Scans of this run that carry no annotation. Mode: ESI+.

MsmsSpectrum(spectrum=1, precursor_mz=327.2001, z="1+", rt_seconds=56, ms2=[(69.0684,14),(70.0685,4),(85.0078,15),(89.0611,100),(109.0624,9),(120.0802,20),(125.0540,9),(133.0890,40),(138.0569,16),(140.0668,21),(141.0404,3),(145.0914,5),(152.1064,8),(155.0555,4),(177.1089,3),(178.0813,7),(183.0448,7),(195.0461,4),(196.1049,12),(198.1105,16),(206.0281,18),(210.0853,7),(252.1118,9),(264.0826,12),(264.1729,18),(266.0051,6),(268.9112,4),(284.1086,3),(284.1847,5),(284.9961,13),(298.1201,14),(311.0877,12),(311.1242,4),(312.0641,6),(312.1429,4)])

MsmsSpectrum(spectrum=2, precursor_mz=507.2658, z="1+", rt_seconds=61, ms2=[(93.0302,1),(137.0419,2),(154.0818,1),(155.0562,1),(251.1423,1),(282.0859,1),(338.1186,1),(359.1530,1),(375.1868,1),(448.2241,1),(460.2952,1),(493.2158,1),(507.2635,100)])

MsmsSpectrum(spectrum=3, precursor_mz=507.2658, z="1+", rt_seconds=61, ms2=[(66.0052,11),(67.0018,32),(79.0514,12),(81.0169,57),(93.0291,61),(96.0401,19),(110.0218,30),(110.0552,12),(111.0266,100),(111.0387,89),(122.0503,14),(135.0399,44),(135.0644,18),(137.0437,81),(151.0590,18),(154.0481,13),(154.0818,33),(163.0683,13),(167.0855,18),(175.0672,12),(176.0659,13),(180.0989,22),(201.0864,16),(219.0924,19),(223.1142,11),(224.1219,17),(237.1216,13),(242.1139,11),(248.1184,11),(299.1472,16),(306.1251,12),(430.2079,21),(448.2207,29),(449.2235,25),(450.2352,13),(507.2659,32)])

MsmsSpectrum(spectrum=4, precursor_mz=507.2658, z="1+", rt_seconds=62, ms2=[(67.0049,3),(93.0303,3),(96.0379,1),(98.0580,2),(137.0394,2),(140.0689,4),(155.0571,3),(156.0526,1),(190.0879,1),(220.0967,2),(227.0510,2),(235.1138,3),(250.0992,1),(251.1080,1),(251.1465,2),(252.1117,3),(253.1122,1),(264.1087,1),(276.1096,1),(277.1237,1),(278.1242,1),(323.1684,1),(324.1310,1),(332.1666,1),(332.1988,2),(376.0939,1),(376.1872,1),(420.2483,2),(432.1981,1),(448.1866,1),(448.2266,3),(474.2040,1),(489.1917,2),(490.2506,1),(492.2630,1),(507.2643,100)])

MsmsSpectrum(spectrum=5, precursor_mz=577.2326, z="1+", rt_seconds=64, ms2=[(100.0379,1),(379.4689,1),(449.1343,1),(475.1460,1),(577.2261,100)])

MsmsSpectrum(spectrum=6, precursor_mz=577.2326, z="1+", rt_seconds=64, ms2=[(68.0404,1),(139.0737,2),(157.0303,1),(159.0649,2),(196.1227,1),(203.0155,1),(238.1183,1),(267.1220,3),(282.1544,1),(333.0840,2),(381.1107,1),(391.1404,1),(447.1548,3),(448.1600,1),(478.0634,2),(503.1543,1),(544.1482,1),(559.2159,1),(573.9834,1),(575.3181,1),(577.2266,100)])

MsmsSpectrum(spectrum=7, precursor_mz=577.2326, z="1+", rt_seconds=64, ms2=[(68.0355,16),(96.0469,23),(109.0383,16),(139.0718,71),(140.0767,24),(179.0820,9),(196.0842,7),(203.0180,20),(205.0108,15),(227.1286,16),(229.9985,9),(238.1181,9),(250.1109,9),(267.1164,65),(268.1268,11),(301.1184,15),(332.0762,13),(333.0772,50),(345.0923,19),(358.1235,15),(371.0724,15),(373.0836,13),(429.1410,10),(430.1288,18),(447.0960,9),(447.1554,100),(448.1605,16),(449.1567,19),(450.1661,11),(457.1480,8),(475.1613,18),(503.1342,12),(504.1504,10),(559.2072,32),(560.2211,14),(561.2228,9)])

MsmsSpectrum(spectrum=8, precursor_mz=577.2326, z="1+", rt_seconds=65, ms2=[(140.0592,2),(141.0709,3),(179.0772,3),(216.1301,4),(292.1246,2),(376.2037,4),(400.1478,4),(415.2531,6),(440.1747,4),(495.1494,2),(542.2695,2),(543.2358,6),(546.6540,1),(559.2587,1),(560.2272,4),(566.1927,1),(569.1039,7),(577.2250,100)])

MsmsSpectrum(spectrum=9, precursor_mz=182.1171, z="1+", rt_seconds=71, ms2=[(55.0523,4),(59.0454,10),(68.0466,8),(94.0611,10),(95.0805,8),(107.0660,9),(109.0835,4),(110.0584,2),(119.0874,3),(121.0330,3),(121.0807,7),(121.0966,7),(123.0396,8),(123.1131,3),(136.1113,28),(136.9681,2),(137.1097,8),(140.0923,7),(153.1931,2),(157.0986,12),(164.1032,6),(165.0981,7),(182.1136,100)])

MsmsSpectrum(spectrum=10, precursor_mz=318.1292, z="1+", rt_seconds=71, ms2=[(80.0423,6),(95.0445,6),(123.0349,1),(148.0617,2),(159.0864,6),(171.0752,2),(175.0512,2),(187.1031,3),(190.1198,6),(199.1101,3),(203.0621,2),(203.1331,1),(204.1181,27),(214.0722,4),(258.1049,3),(259.0842,2),(261.0860,3),(261.1029,1),(287.0522,3),(300.1128,23),(300.1622,6),(301.1204,4),(301.1457,8),(302.1637,4),(318.1262,100)])

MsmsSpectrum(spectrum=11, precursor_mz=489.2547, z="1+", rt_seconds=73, ms2=[(58.0611,1),(167.0217,2),(186.1051,1),(190.0793,1),(193.0785,2),(198.0695,2),(227.1063,1),(232.1211,2),(246.1478,1),(259.1135,1),(299.1092,1),(316.1989,1),(330.1654,1),(332.8099,1),(348.1849,2),(357.1659,1),(376.1007,1),(394.2032,1),(397.6921,1),(410.2149,1),(430.2448,1),(446.2422,1),(456.1703,1),(471.2157,1),(471.2421,1),(472.2297,1),(473.1774,1),(473.2734,1),(489.2557,100)])

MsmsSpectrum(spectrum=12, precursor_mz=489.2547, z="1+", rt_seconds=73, ms2=[(81.0176,33),(93.0285,18),(110.0180,20),(110.0567,18),(111.0268,63),(138.0484,30),(152.0660,18),(154.0401,16),(164.0663,24),(167.0506,27),(178.1163,16),(180.0642,45),(180.0921,22),(193.0692,21),(207.1148,43),(208.0854,24),(210.1099,30),(233.1210,17),(234.0963,21),(246.1026,27),(249.1276,25),(250.1329,31),(272.1192,18),(304.1499,24),(315.1120,18),(342.1687,21),(348.1740,53),(350.1942,17),(377.2028,16),(404.2306,27),(414.2191,39),(432.2341,100),(433.2319,34),(473.2559,62),(475.2611,16),(489.2527,73)])

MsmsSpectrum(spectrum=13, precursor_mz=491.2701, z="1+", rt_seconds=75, ms2=[(72.0822,1),(96.0416,2),(144.0603,1),(173.0642,2),(185.0905,2),(201.0249,3),(218.0845,1),(235.0856,1),(236.1263,1),(250.1371,1),(265.1149,2),(274.1049,2),(290.1379,2),(301.1122,5),(320.1476,1),(332.1774,2),(362.1350,2),(366.1841,3),(368.2229,1),(376.1649,1),(389.1810,3),(396.1248,2),(430.2451,1),(432.2269,1),(432.2625,1),(433.2403,3),(448.2478,4),(450.1959,4),(450.2308,2),(455.1928,2),(473.2512,2),(474.2481,2),(474.5040,1),(475.2440,4),(475.3340,1),(491.2694,100)])

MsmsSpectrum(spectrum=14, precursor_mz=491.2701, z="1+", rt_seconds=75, ms2=[(95.0453,35),(96.0824,30),(111.0272,100),(138.0497,19),(141.0641,28),(149.0780,27),(150.0605,25),(157.0951,20),(167.0486,38),(185.0672,22),(200.0546,52),(207.1187,23),(208.0866,41),(249.1266,18),(250.1350,23),(251.1286,35),(262.1335,36),(263.0774,38),(288.1507,19),(290.1760,33),(301.1106,39),(301.1309,38),(305.1537,55),(317.0612,29),(334.1876,21),(378.1894,23),(404.2296,49),(414.2135,27),(417.2502,28),(432.2309,43),(433.2428,38),(433.2698,25),(434.2352,26),(473.2567,22),(474.2643,25),(491.2678,63)])

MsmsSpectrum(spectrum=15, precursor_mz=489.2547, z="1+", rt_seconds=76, ms2=[(97.0627,4),(111.0307,2),(112.0730,3),(149.0721,1),(155.0385,2),(173.0912,2),(210.1024,3),(224.0803,2),(264.1274,3),(275.0925,2),(279.1427,1),(288.1602,2),(316.1438,3),(318.1632,2),(321.1460,3),(344.1531,2),(346.1600,1),(349.1999,2),(354.1643,3),(360.1739,2),(372.2021,2),(375.1773,3),(397.1859,2),(402.2181,6),(403.1466,2),(430.2140,3),(430.2437,3),(431.2722,2),(432.2342,3),(448.2422,2),(456.2458,2),(472.1884,2),(472.2227,2),(473.2625,2),(474.2639,1),(489.2562,100)])

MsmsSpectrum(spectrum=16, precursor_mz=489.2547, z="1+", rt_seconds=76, ms2=[(68.0488,46),(69.0684,41),(81.0165,41),(82.0292,39),(84.0427,43),(86.0586,64),(102.0269,37),(109.0279,36),(111.0280,98),(111.0386,67),(112.0295,35),(126.0494,39),(133.0207,30),(138.0510,48),(139.0380,37),(154.0486,75),(154.0822,33),(188.1041,43),(190.0845,31),(196.0928,31),(210.0740,45),(215.1597,43),(237.1266,31),(251.1440,32),(258.1490,37),(263.1444,39),(276.1291,35),(314.1745,46),(317.1485,34),(318.1586,31),(342.1684,40),(348.1732,64),(372.2227,37),(375.1774,32),(402.2251,54),(489.2563,100)])

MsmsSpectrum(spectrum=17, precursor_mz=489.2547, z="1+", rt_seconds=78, ms2=[(132.0985,2),(138.0582,1),(154.0783,1),(181.0857,1),(183.0472,1),(222.1120,1),(226.1033,1),(229.1335,1),(231.1367,1),(248.1673,1),(250.1054,2),(296.1743,1),(317.1478,1),(326.0734,1),(331.1639,1),(349.1847,1),(359.1923,3),(393.2027,1),(430.2158,1),(446.2354,1),(448.2530,1),(454.2664,1),(471.2356,2),(472.4065,1),(473.2486,1),(473.6851,1),(487.4501,1),(489.2550,100)])

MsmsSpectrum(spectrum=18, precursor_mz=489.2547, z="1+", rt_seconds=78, ms2=[(73.0252,2),(95.0490,3),(99.0430,2),(102.0578,2),(103.0377,3),(111.0247,4),(136.0575,2),(140.0688,2),(154.0780,3),(167.0539,2),(210.1063,2),(220.0655,2),(223.0513,2),(225.1632,2),(242.1093,2),(246.1031,2),(249.1321,2),(252.1201,2),(264.1529,2),(279.1411,2),(299.1404,2),(304.1855,2),(316.1401,3),(317.1469,2),(327.0646,3),(330.1664,3),(390.2197,3),(402.2216,4),(403.2194,2),(414.2278,2),(428.2342,3),(429.2267,2),(430.2407,3),(447.2381,2),(474.2487,2),(489.2552,100)])

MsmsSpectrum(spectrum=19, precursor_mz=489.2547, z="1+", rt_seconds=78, ms2=[(81.0179,96),(84.0419,44),(85.0244,44),(87.0632,38),(92.0566,50),(96.0397,40),(97.0225,55),(111.0264,72),(127.0452,40),(133.0628,34),(135.0372,35),(139.0445,39),(145.0634,62),(154.0469,38),(164.0699,71),(166.0813,34),(175.0619,34),(182.1076,35),(194.0503,36),(196.0921,100),(210.1052,97),(211.1212,39),(220.0834,34),(223.0791,36),(233.0919,38),(236.1235,38),(262.1383,33),(338.1461,36),(348.1837,39),(349.1783,36),(370.1896,41),(386.2266,36),(428.2339,35),(430.2229,87),(431.2215,42),(432.2303,97)])

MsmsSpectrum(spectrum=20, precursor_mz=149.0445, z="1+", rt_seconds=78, ms2=[(53.0373,89),(55.0513,92),(56.0488,59),(61.0091,96),(67.0426,45),(68.0483,43),(69.0359,31),(73.0458,35),(75.0232,77),(78.0430,36),(79.0535,19),(89.0377,53),(95.0454,28),(107.0675,70),(114.9984,100),(121.0600,24),(134.1002,18)])

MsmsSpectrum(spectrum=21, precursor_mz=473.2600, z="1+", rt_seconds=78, ms2=[(120.0493,2),(137.0451,2),(149.0771,1),(154.0777,1),(160.0444,1),(206.1158,1),(207.0905,1),(224.9316,1),(232.1303,1),(241.1188,1),(272.1285,2),(290.1723,1),(302.1736,1),(316.1262,1),(341.0963,1),(341.1380,1),(347.1227,1),(370.2432,1),(371.1412,1),(390.2556,1),(397.2239,1),(414.2201,1),(444.2019,2),(455.2515,2),(456.1806,1),(456.2036,2),(460.2148,1),(473.2621,100)])

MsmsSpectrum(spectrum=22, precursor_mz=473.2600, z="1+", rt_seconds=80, ms2=[(67.0022,40),(81.0161,69),(81.0682,8),(95.0319,8),(97.0141,9),(108.0782,7),(109.0623,9),(110.0177,11),(111.0294,100),(120.0380,8),(124.0361,8),(135.0631,14),(138.0565,12),(150.0854,15),(152.0754,7),(159.0746,9),(164.0677,13),(167.0880,12),(177.1032,8),(178.0497,10),(185.0920,8),(190.0867,7),(197.0925,6),(198.0825,12),(206.1123,11),(232.0558,7),(233.1251,9),(246.1051,13),(246.1495,7),(250.1382,15),(275.1304,10),(330.1621,7),(340.1821,12),(341.1349,6),(399.2255,7),(433.2708,7)])

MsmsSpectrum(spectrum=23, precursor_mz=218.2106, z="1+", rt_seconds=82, ms2=[(56.9352,2),(57.0305,7),(57.0666,41),(58.0625,2),(70.0618,65),(71.0851,20),(80.0524,4),(81.0268,2),(88.0735,100),(89.0771,6),(91.0552,6),(93.0646,3),(95.0801,4),(99.0213,3),(102.0863,24),(106.0828,27),(119.0873,3),(131.0799,5),(133.0596,3),(133.0986,3),(134.0983,4),(134.9898,3),(136.0952,2),(137.0898,6),(145.1479,6),(155.0289,4),(156.1722,5),(159.1043,4),(172.1718,3),(174.0037,6),(174.1771,6),(193.0480,3),(193.0962,2),(200.1939,33),(202.1504,8)])

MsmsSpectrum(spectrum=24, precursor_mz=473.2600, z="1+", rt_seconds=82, ms2=[(66.9992,2),(110.0160,1),(111.0284,1),(115.0166,1),(136.0587,1),(160.0707,1),(164.0703,2),(196.0898,1),(204.1284,1),(207.0934,2),(213.1288,2),(224.1228,4),(237.1190,2),(253.1208,2),(258.1406,1),(265.1128,1),(272.1209,6),(273.1310,3),(288.1497,1),(290.1643,4),(297.0663,2),(298.1629,1),(314.1658,1),(322.1534,2),(336.1912,2),(342.1653,1),(364.1846,1),(381.1960,4),(386.2178,2),(414.2150,9),(415.2212,2),(416.2521,3),(430.2139,1),(456.2399,1),(458.2558,2),(473.2584,100)])

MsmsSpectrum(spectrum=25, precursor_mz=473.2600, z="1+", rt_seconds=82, ms2=[(55.0519,26),(66.9983,15),(68.0429,13),(81.0146,100),(82.0209,23),(82.0593,16),(111.0265,51),(121.0580,25),(136.0555,25),(150.0471,14),(151.0573,45),(163.0654,21),(180.0950,15),(185.0375,15),(196.0866,13),(198.0991,17),(202.1151,21),(206.0760,17),(206.1102,23),(207.1145,14),(213.0856,21),(224.1192,49),(248.1110,30),(254.1050,13),(256.1208,15),(272.1149,21),(306.1338,37),(314.1656,18),(330.1244,22),(340.1848,20),(348.1740,17),(357.1765,17),(414.2332,17),(415.2151,35),(416.2288,15),(473.2579,21)])

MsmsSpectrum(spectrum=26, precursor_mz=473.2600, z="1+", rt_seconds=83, ms2=[(81.0132,1),(110.0145,1),(110.0577,1),(119.0384,1),(136.0397,1),(191.0856,1),(214.0990,1),(243.1144,1),(260.0764,1),(266.0852,1),(288.1470,1),(289.1510,1),(294.1220,1),(315.2017,1),(326.1696,1),(343.1681,1),(343.1943,1),(378.1996,1),(408.6806,1),(414.2199,2),(438.2055,1),(456.2318,1),(457.2485,1),(473.2573,100)])

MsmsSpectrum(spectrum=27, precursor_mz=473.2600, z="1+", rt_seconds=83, ms2=[(106.0186,1),(111.0239,4),(112.0263,1),(119.0257,2),(149.0508,1),(154.0766,2),(154.1139,1),(167.0846,2),(180.0962,2),(181.0163,5),(204.0914,2),(206.0682,2),(206.1098,2),(207.1076,2),(232.1184,1),(233.1212,2),(261.1195,2),(263.0785,1),(272.1221,5),(272.1445,1),(273.1181,3),(288.0759,4),(289.1609,1),(298.1717,1),(317.1258,1),(340.1854,3),(342.1567,3),(356.1717,1),(370.2342,3),(381.1898,8),(388.1849,2),(412.2474,4),(414.2188,11),(455.2446,3),(457.2356,2),(473.2569,100)])

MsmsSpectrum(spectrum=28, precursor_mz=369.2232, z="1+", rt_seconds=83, ms2=[(70.0600,6),(83.0076,2),(100.1073,4),(101.0549,3),(118.0663,2),(118.0781,2),(125.0543,5),(149.0483,3),(153.0074,3),(157.0908,2),(159.0741,5),(176.0613,1),(189.0522,2),(190.0087,2),(195.0524,3),(195.1099,3),(196.1205,2),(206.0681,3),(211.0426,2),(215.0365,5),(221.1251,3),(223.0994,3),(225.0974,3),(226.0370,3),(240.1694,3),(257.0949,4),(257.1592,2),(266.0702,1),(274.7874,1),(276.1481,3),(291.8097,3),(308.1748,2),(312.2267,3),(338.0762,1),(351.2098,11),(369.2184,100)])

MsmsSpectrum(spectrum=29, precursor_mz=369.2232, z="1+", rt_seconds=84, ms2=[(69.0651,58),(70.9566,48),(95.0805,93),(96.0751,37),(104.9040,26),(105.0662,44),(109.0613,25),(110.0546,48),(112.1090,44),(120.0740,100),(122.0633,31),(129.0665,100),(133.0338,65),(135.0760,36),(136.0583,14),(147.0403,66),(150.9968,73),(153.0390,4),(166.0311,36),(173.0780,14),(181.0984,53),(182.0399,74),(189.0670,39),(195.0318,15),(200.1009,36),(206.0737,55),(209.1031,48),(214.1633,67),(256.0813,29),(271.1122,62),(272.1793,8),(279.1096,59),(310.0061,88)])

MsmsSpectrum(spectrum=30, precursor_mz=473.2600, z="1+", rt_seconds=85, ms2=[(110.0634,4),(207.0611,2),(212.1252,2),(261.0894,2),(283.1172,1),(300.2047,2),(307.3520,1),(309.1160,1),(316.1460,4),(325.1714,1),(342.1278,2),(342.1628,3),(342.2493,1),(345.1390,2),(354.0628,2),(367.2146,2),(381.2072,2),(387.1439,3),(387.2220,1),(400.1714,1),(412.2350,2),(412.2557,1),(418.2521,1),(420.3628,1),(440.2318,2),(457.2021,1),(461.2519,1),(468.8283,1),(473.2587,100)])

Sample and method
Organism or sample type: Antarctic bacteria
Instrument: Agilent QTOF
Sample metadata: treatment: sodium nitroprusside (SNP); medium: ISP4
Dataset: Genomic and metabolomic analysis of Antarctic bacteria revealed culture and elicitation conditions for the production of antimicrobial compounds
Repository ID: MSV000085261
